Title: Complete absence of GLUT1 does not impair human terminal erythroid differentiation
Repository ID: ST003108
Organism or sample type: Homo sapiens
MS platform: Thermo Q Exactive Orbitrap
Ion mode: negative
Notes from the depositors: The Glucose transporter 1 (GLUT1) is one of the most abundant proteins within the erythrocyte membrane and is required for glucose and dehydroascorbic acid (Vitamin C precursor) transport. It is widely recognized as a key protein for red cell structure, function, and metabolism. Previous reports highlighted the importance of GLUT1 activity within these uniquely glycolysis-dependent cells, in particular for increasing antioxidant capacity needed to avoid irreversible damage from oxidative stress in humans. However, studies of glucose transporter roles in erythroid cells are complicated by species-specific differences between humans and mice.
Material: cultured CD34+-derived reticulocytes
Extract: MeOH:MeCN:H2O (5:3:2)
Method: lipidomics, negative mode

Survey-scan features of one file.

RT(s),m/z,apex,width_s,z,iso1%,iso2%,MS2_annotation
16,332.8640,2.2e6,4,-,-,-,
16,330.8670,1.9e6,4,-,-,-,
16,318.8869,1.6e6,4,-,-,-,
16,398.8929,1.6e6,4,-,-,-,
16,396.8959,1.5e6,4,-,-,-,
16,422.9375,1.3e6,5,-,-,-,
16,174.9302,1.2e6,4,-,-,-,
16,412.8701,1.1e6,4,-,-,-,
16,414.8670,1.1e6,4,-,-,-,
16,554.8288,9.5e5,4,-,-,-,
16,472.8256,9.3e5,6,-,-,-,
16,435.0118,9.0e5,5,-,-,-,
16,480.8961,8.8e5,4,-,-,-,
16,478.8984,8.3e5,4,-,-,-,
16,272.9082,8.3e5,6,-,-,-,
16,316.8719,8.1e5,4,-,-,-,
16,176.9272,7.8e5,4,-,-,-,
16,260.9104,7.5e5,7,-,-,-,
16,239.0774,7.3e5,8,-,-,-,
16,181.0709,7.2e5,7,-,-,-,
16,470.8284,7.1e5,5,-,-,-,
16,250.8606,6.8e5,4,-,-,-,
16,248.8635,6.8e5,6,-,-,-,
16,334.8612,6.7e5,4,-,-,-,
16,562.9010,6.4e5,6,-,-,-,
16,517.0153,6.2e5,4,-,-,-,
16,145.9979,5.5e5,4,-,-,-,
16,332.8465,5.0e5,6,-,-,-,
16,260.9283,4.9e5,4,-,-,-,
16,250.8428,4.0e5,4,-,-,-,
16,461.0533,3.4e5,7,-,-,-,
16,334.8432,3.3e5,7,-,-,-,
16,450.9858,3.3e5,5,-,-,-,
17,319.0946,1.4e7,6,1,12,5,
17,362.9819,7.7e6,6,1,9,30,
17,280.9787,7.4e6,6,1,7,29,
17,282.9578,3.9e6,7,-,-,-,
17,444.9849,3.7e6,5,-,-,-,
17,198.9748,2.7e6,6,-,-,-,
17,401.0977,2.5e6,6,-,-,-,
17,178.9718,2.3e6,7,-,-,-,
17,354.9113,2.1e6,6,-,-,-,
17,483.1008,2.1e6,7,-,-,-,
17,258.9132,2.0e6,7,-,-,-,
17,420.9406,2.0e6,5,-,-,-,
17,518.9176,1.5e6,5,-,-,-,
17,436.9143,1.5e6,6,-,-,-,
17,356.9083,1.4e6,5,-,-,-,
17,502.9437,1.2e6,6,-,-,-,
17,565.1039,1.2e6,5,-,-,-,
17,446.9819,1.2e6,5,-,-,-,
17,600.9209,1.1e6,5,-,-,-,
17,340.9169,1.1e6,6,-,-,-,
17,327.0963,1.1e6,4,-,-,-,
17,520.9148,1.1e6,5,-,-,-,
17,170.0425,9.6e5,5,-,-,-,
17,200.9539,9.5e5,5,-,-,-,
17,459.0565,9.2e5,6,-,-,-,
17,274.8872,8.4e5,9,-,-,-,
17,227.0646,8.4e5,5,-,-,-,
17,584.9469,8.1e5,5,-,-,-,
17,171.0265,7.8e5,4,-,-,-,
17,602.9189,7.6e5,5,-,-,-,
17,356.8908,7.6e5,6,-,-,-,
17,298.9497,7.5e5,6,-,-,-,
17,156.0267,7.0e5,4,-,-,-,
17,422.9197,6.7e5,5,-,-,-,
17,438.8934,6.4e5,6,-,-,-,
17,541.0596,6.2e5,7,-,-,-,
17,452.8884,5.6e5,5,-,-,-,
17,475.0302,5.4e5,5,-,-,-,
17,660.8783,5.0e5,4,-,-,-,
17,557.0334,4.9e5,5,-,-,-,
17,674.8536,4.9e5,5,-,-,-,
17,658.8800,4.7e5,5,-,-,-,
17,676.8518,4.6e5,5,-,-,-,
17,520.8961,4.5e5,6,-,-,-,
17,370.8852,4.5e5,6,-,-,-,
17,586.9443,4.5e5,5,-,-,-,
17,260.9756,4.3e5,6,-,-,-,
17,623.0629,4.2e5,4,-,-,-,
17,666.9498,4.2e5,5,-,-,-,
17,504.9226,4.2e5,5,-,-,-,
17,454.8854,3.8e5,5,-,-,-,
17,372.8824,3.7e5,5,-,-,-,
17,342.9135,3.5e5,6,-,-,-,
17,639.0364,3.4e5,5,-,-,-,
17,358.8876,3.3e5,6,-,-,-,
17,742.8798,3.3e5,5,-,-,-,
17,200.0540,3.2e5,7,-,-,-,
17,740.8838,2.7e5,5,-,-,-,
17,846.9276,2.4e5,7,-,-,-,
17,350.0404,2.3e5,9,-,-,-,
17,216.9281,2.0e5,9,-,-,-,
18,141.0157,5.7e7,7,1,4,1,
18,387.0262,2.1e7,5,1,11,-,
18,305.0231,2.0e7,5,1,9,-,
18,223.0195,1.2e7,6,-,-,-,
18,469.0292,1.0e7,5,-,-,-,
18,403.0001,5.8e6,6,1,11,7,
18,551.0324,5.6e6,5,-,-,-,
18,485.0033,4.5e6,5,1,14,-,
18,320.9970,3.8e6,6,1,10,6,
18,378.9557,3.2e6,5,-,-,-,
18,567.0063,3.1e6,5,1,16,10,
18,460.9589,2.5e6,6,1,13,40,
18,542.9620,2.4e6,5,-,-,-,
18,526.9879,2.1e6,5,-,-,-,
18,649.0097,1.9e6,4,1,19,-,
18,364.9608,1.9e6,5,-,-,-,
18,296.9526,1.7e6,6,-,-,-,
18,298.9317,1.7e6,6,-,-,-,
18,624.9652,1.6e6,5,-,-,-,
18,558.9357,1.5e6,5,-,-,-,
18,500.9774,1.4e6,5,-,-,-,
18,582.9803,1.3e6,4,-,-,-,
18,335.0686,1.3e6,7,-,-,-,
18,380.9529,1.3e6,5,-,-,-,
18,418.9741,1.2e6,6,-,-,-,
18,640.9391,1.2e6,4,-,-,-,
18,380.9348,1.1e6,6,-,-,-,
18,476.9327,1.1e6,5,-,-,-,
18,608.9913,1.1e6,5,-,-,-,
18,731.0131,1.1e6,4,-,-,-,
18,664.9836,9.4e5,4,-,-,-,
18,238.9936,8.8e5,5,-,-,-,
18,446.9639,8.6e5,5,-,-,-,
18,616.8948,8.5e5,5,-,-,-,
18,462.9379,7.9e5,5,-,-,-,
18,534.8916,7.7e5,6,-,-,-,
18,544.9596,7.7e5,6,-,-,-,
18,690.9944,7.6e5,4,-,-,-,
18,682.9240,7.5e5,5,-,-,-,
18,722.9425,7.3e5,5,-,-,-,
18,499.0751,7.2e5,5,-,-,-,
18,394.9296,7.1e5,6,-,-,-,
18,698.8980,6.6e5,5,-,-,-,
18,528.9853,6.3e5,5,-,-,-,
18,788.9713,5.9e5,4,-,-,-,
18,684.9224,5.8e5,5,-,-,-,
18,618.8933,5.7e5,5,-,-,-,
18,746.9868,5.6e5,4,-,-,-,
18,544.9402,5.4e5,4,-,-,-,
18,536.8883,5.4e5,6,-,-,-,
18,642.9376,5.1e5,4,-,-,-,
18,738.9165,4.7e5,4,-,-,-,
18,780.9002,4.6e5,4,-,-,-,
18,656.9128,4.5e5,4,-,-,-,
18,804.9456,4.5e5,5,-,-,-,
18,478.9300,4.4e5,5,-,-,-,
18,764.9265,4.3e5,4,-,-,-,
18,714.8719,4.1e5,4,-,-,-,
18,724.9414,4.1e5,4,-,-,-,
18,598.9542,4.0e5,4,-,-,-,
18,560.9332,4.0e5,5,-,-,-,
18,813.0161,3.9e5,4,-,-,-,
18,574.9097,3.7e5,5,-,-,-,
18,796.8752,3.5e5,4,-,-,-,
18,782.8986,3.4e5,4,-,-,-,
18,314.9058,3.2e5,6,-,-,-,
18,820.9188,3.1e5,4,-,-,-,
18,214.9488,2.9e5,6,-,-,-,
18,634.8661,2.8e5,4,-,-,-,
18,658.9107,2.8e5,4,-,-,-,
18,552.8626,2.5e5,5,-,-,-,
18,291.0076,2.4e5,5,-,-,-,
18,373.0106,2.4e5,5,-,-,-,
18,536.8698,2.0e5,5,-,-,-,
18,576.9077,2.0e5,5,-,-,-,
18,390.9193,1.8e5,6,-,-,-,
20,156.9898,2.3e6,10,-,-,-,
20,336.9710,5.3e5,5,-,-,-,
20,345.0156,4.2e5,6,-,-,-,
20,648.9265,2.9e5,5,-,-,-,
20,263.0124,2.8e5,5,-,-,-,
20,664.9000,2.4e5,4,-,-,-,
20,324.8899,2.1e5,7,-,-,-,
20,360.9894,1.8e5,5,-,-,-,
20,442.9924,1.8e5,5,-,-,-,
20,527.9704,1.7e5,8,-,-,-,
23,505.9885,2.2e5,19,-,-,-,
23,235.0755,2.8e5,13,-,-,-,
24,158.9744,4.1e5,14,-,-,-,
25,242.1758,3.5e5,3,1,12,-,
25,253.0862,2.0e5,13,-,-,-,
25,251.0705,1.9e5,15,-,-,-,
26,144.0443,4.5e5,4,-,-,-,
28,165.0398,2.0e5,5,-,-,-,
29,221.1178,1.0e6,3,1,13,-,
34,162.0551,2.0e5,4,-,-,-,
38,309.1709,2.2e5,4,1,18,-,
42,225.1104,3.8e5,3,1,11,-,
42,143.1066,3.4e6,4,1,9,-,
48,309.1708,7.6e5,4,1,19,2,C17H25O5-
49,231.1751,1.8e5,5,1,16,-,
50,180.8586,1.9e5,26,-,-,-,
53,192.0659,2.3e5,5,1,10,-,
57,339.1812,1.8e5,5,1,22,-,
60,293.1758,1.8e7,3,1,19,2,
60,236.1050,6.0e6,3,1,13,1,
60,221.1541,3.8e6,4,1,15,1,
60,375.1787,1.1e6,4,1,22,3,
60,220.1463,8.0e5,3,-,-,-,
60,329.1524,2.5e5,4,1,18,27,
60,391.1528,2.1e5,3,1,22,-,
60,351.1343,2.0e5,4,1,19,34,
61,134.8934,7.2e5,22,-,-,-,
62,237.0910,4.1e6,9,1,8,4,
62,319.0944,3.2e5,7,1,12,-,
62,136.8904,2.6e5,22,-,-,-,
63,306.0765,2.9e5,9,1,10,-,
68,318.9799,3.8e5,3,1,7,-,
69,407.2803,3.3e5,3,1,25,5,
71,673.1869,1.3e6,3,1,41,8,
71,157.1223,1.5e6,4,1,11,-,
78,247.1702,2.3e5,3,1,18,-,
79,249.1494,5.8e5,3,1,17,-,C15H21O3-
79,223.1335,3.3e6,3,1,14,1,C13H19O3-
79,195.1384,2.9e5,3,1,12,-,
81,203.0224,2.0e5,119,-,-,-,
83,247.1702,2.1e5,3,1,16,-,
84,283.1105,4.2e5,2,1,14,-,
85,223.0279,5.7e6,3,-,-,-,
85,239.0593,2.4e6,3,1,2,10,
85,224.0270,7.5e5,3,1,8,6,
85,225.0248,6.1e5,3,-,-,-,
85,240.0581,3.0e5,3,1,9,-,
86,368.9765,6.7e5,2,1,7,-,
86,412.9665,2.4e5,2,1,9,-,
87,471.2600,3.3e5,2,1,22,-,
87,474.2345,1.8e5,2,1,24,-,
89,146.9648,5.9e5,28,-,-,-,
89,247.1700,1.6e6,3,1,19,-,C16H23O2-
89,201.0248,1.5e6,117,-,-,-,
89,265.1808,9.0e5,3,1,15,-,
90,277.1805,4.1e8,3,1,19,2,
90,359.1838,3.5e6,3,1,23,-,
90,213.5727,1.6e6,3,-,-,-,
90,275.1653,1.4e6,3,1,15,55,C17H23O3-
90,205.1589,1.3e6,3,1,15,-,
90,299.1624,1.3e6,3,1,23,-,
90,231.1749,1.1e6,4,1,19,-,
90,315.1365,1.0e6,3,1,17,-,
90,141.0158,7.4e5,71,-,-,-,
90,233.1905,6.9e5,3,1,10,-,
90,454.1403,6.5e5,3,1,32,-,
90,362.1584,5.5e5,3,-,-,-,
90,278.1963,5.2e5,4,-,-,-,
90,419.1925,5.0e5,3,1,22,-,
90,453.1428,4.0e5,3,-,-,-,
90,375.1582,3.2e5,3,-,-,-,
90,211.5566,3.1e5,3,-,-,-,
90,377.1056,2.7e5,3,-,-,-,
90,435.1697,2.5e5,3,-,-,-,
90,381.1653,2.4e5,3,-,-,-,
90,309.1713,2.0e5,3,-,-,-,
91,293.1759,9.6e5,4,1,19,-,
91,211.1333,1.9e5,4,-,-,-,
91,291.1598,1.7e5,4,-,-,-,
92,235.9733,2.1e6,115,1,7,2,
95,249.1495,1.9e5,2,-,-,-,
96,171.1381,9.1e5,3,1,11,-,
101,263.1652,4.2e5,2,1,18,-,
101,339.1197,5.1e5,5,1,18,3,
102,395.2436,3.1e7,2,1,25,4,
102,458.2395,3.4e6,3,1,25,5,
102,431.2203,1.4e6,3,1,25,32,
102,351.1198,7.4e5,6,1,18,2,
102,479.2761,3.6e5,2,1,25,-,
102,525.2494,3.2e5,7,1,38,7,
102,477.2481,3.1e5,3,1,26,-,
102,391.2856,3.0e5,3,1,26,-,
104,393.2284,9.3e5,3,1,25,-,
105,351.2178,1.9e5,2,1,22,-,
106,194.0816,6.6e5,2,1,10,-,
106,271.2280,5.6e5,14,1,16,-,
107,293.1760,2.1e5,3,1,18,-,
111,265.1479,2.7e6,2,1,13,4,
113,297.1530,2.6e6,3,1,17,4,
113,185.1539,4.1e5,24,1,12,-,
115,295.2279,2.2e5,3,1,19,-,
116,537.3226,1.8e5,3,1,37,-,
117,313.0787,4.2e5,3,-,-,-,
117,297.0473,2.6e5,3,-,-,-,
118,422.3278,8.5e5,3,1,27,5,
118,309.1743,5.4e5,3,1,15,-,
119,233.1545,1.1e6,3,1,17,-,
120,279.1637,2.5e5,3,1,15,-,
120,269.2123,5.5e5,20,-,-,-,
120,353.2004,3.4e5,3,1,20,-,
120,537.3225,1.8e5,2,1,38,-,
121,311.1687,8.0e6,3,1,19,4,
121,397.2265,2.0e5,2,1,19,-,
122,376.2259,4.4e5,8,1,18,-,
122,544.2683,2.0e5,3,1,31,-,
124,429.3334,2.3e5,2,1,26,-,
125,421.2267,4.1e5,2,1,21,-,
125,507.2728,2.7e5,2,1,25,-,
125,531.2730,2.6e5,4,1,30,-,
126,199.1697,4.5e6,3,1,13,1,
128,293.1793,9.9e5,2,1,15,5,
129,325.1843,9.1e6,2,1,20,4,
129,243.8991,1.1e6,47,-,-,-,
129,271.2279,5.2e5,3,1,18,-,
129,245.8946,4.3e5,46,1,4,-,
129,244.8970,3.5e5,45,1,4,5,
130,299.2591,9.5e5,8,1,22,2,
130,250.1447,4.5e5,3,1,14,-,
130,557.3489,3.4e5,2,1,35,7,
130,339.1814,3.1e5,2,1,20,-,
130,263.1653,2.2e5,3,1,17,-,
131,666.0601,1.2e6,5,1,47,13,
131,539.3380,3.6e5,3,1,37,8,
131,533.2887,2.1e5,4,1,28,-,
133,378.2415,2.7e6,8,1,20,2,
133,297.2435,1.1e6,11,1,19,-,
133,669.4014,4.2e5,3,1,46,12,
133,279.2330,2.1e5,3,1,23,-,
133,602.3472,3.1e5,2,-,-,-,
133,337.2056,2.8e5,3,1,18,-,
134,557.2886,4.6e5,5,1,34,6,
134,165.0399,4.2e5,3,1,6,8,
134,149.0085,2.7e5,3,-,-,-,
134,450.3591,2.4e5,3,1,28,-,
134,509.2885,3.2e5,4,1,25,-,
135,539.3379,8.4e5,3,1,35,9,
135,307.1949,2.0e5,2,1,19,-,
135,638.3314,1.9e5,3,1,32,-,
135,381.2317,2.3e5,2,1,22,-,
136,500.2785,3.0e6,4,1,27,4,
136,339.1998,5.4e6,3,1,21,4,
136,578.3465,1.4e6,2,1,30,6,
136,559.3043,3.4e5,4,1,31,-,
136,213.1855,8.0e5,5,1,15,-,
136,524.2783,3.4e5,4,-,-,-,
138,158.9745,8.7e5,30,-,-,-,
138,597.3436,2.0e5,4,1,40,-,
138,528.2733,2.7e5,2,1,27,-,
138,313.2386,1.8e5,3,1,20,-,
139,526.2937,5.9e5,8,1,32,5,
139,380.2574,2.8e5,9,1,23,-,
140,205.1591,6.9e6,2,1,15,1,
140,599.3591,5.9e6,2,1,39,8,
140,662.3549,2.7e6,2,1,39,9,
140,683.3916,5.5e5,2,1,44,-,
140,635.3359,3.0e5,2,1,38,29,
140,759.3421,2.2e5,2,1,57,-,
140,664.4199,1.8e5,3,1,40,-,
141,755.4382,2.2e5,2,1,45,-,
141,604.3624,2.2e5,3,1,36,-,
141,321.2108,2.0e5,2,1,18,-,
142,464.2782,5.6e5,2,1,27,-,LPE 17:1; C22H44NO7P [M-H]-
142,444.4059,1.9e5,3,1,28,-,
142,281.2486,3.5e5,3,1,19,-,
142,684.4099,2.3e5,2,-,-,-,
143,554.3463,1.1e7,2,1,29,6,
143,480.3093,1.0e6,2,1,24,5,
143,669.4013,2.1e5,3,-,-,-,
143,636.3501,1.9e5,3,1,34,-,
144,599.3203,3.5e6,3,1,30,7,LPI 18:0; C27H53O12P [M-H]-
144,654.3626,7.3e5,3,1,36,-,
144,640.3471,2.9e5,3,1,32,-,
144,299.2016,2.3e5,3,-,-,-,
144,608.3209,2.1e5,3,1,28,-,
144,473.2824,5.4e6,3,1,31,5,
144,452.2782,2.4e6,3,1,23,4,LPE 16:0; C21H44NO7P [M-H]-
144,524.2992,1.4e6,3,1,28,-,LPS 18:0; C24H48NO9P [M-H]-
144,622.3362,7.3e5,3,1,33,-,
144,582.3415,3.8e5,3,1,29,-,
145,158.9744,9.8e5,10,-,-,-,
145,489.2775,5.8e5,2,1,35,-,
145,393.3011,1.9e5,3,1,32,-,
146,227.2011,2.2e7,2,1,16,1,
146,580.3620,2.8e6,3,1,32,6,
146,309.2048,3.5e5,2,1,16,-,
146,239.2013,3.3e5,6,1,15,-,
146,550.3151,3.1e5,3,1,30,-,
146,506.3247,2.3e5,3,1,23,-,
146,682.3939,2.0e5,2,1,33,-,
146,687.4116,9.8e5,3,1,44,10,
146,750.4070,4.4e5,3,1,46,12,
146,277.2172,2.9e5,3,1,20,-,
147,528.3095,1.5e6,4,1,31,5,LPE 22:4; C27H48NO7P [M-H]-
147,650.3677,2.3e5,4,1,34,-,
147,407.3167,2.0e5,2,-,-,-,
148,478.2939,8.5e5,5,1,26,-,
148,538.3514,2.0e5,4,1,28,-,
149,395.2437,4.8e6,3,1,24,3,
149,734.4125,2.3e6,3,1,45,12,
149,831.3998,7.1e5,3,1,53,20,
149,671.4168,6.1e5,4,1,44,10,
149,755.4493,5.3e5,3,1,40,-,
149,540.3673,4.8e5,3,1,30,-,
149,740.4724,4.7e5,3,1,41,-,
149,773.4849,4.6e5,3,1,46,-,
149,707.3938,2.5e5,3,1,45,33,
149,568.3621,9.7e5,5,1,31,6,
149,553.3536,1.9e5,3,-,-,-,
149,578.3466,1.8e5,3,1,44,-,
150,489.2777,3.5e5,3,1,33,-,
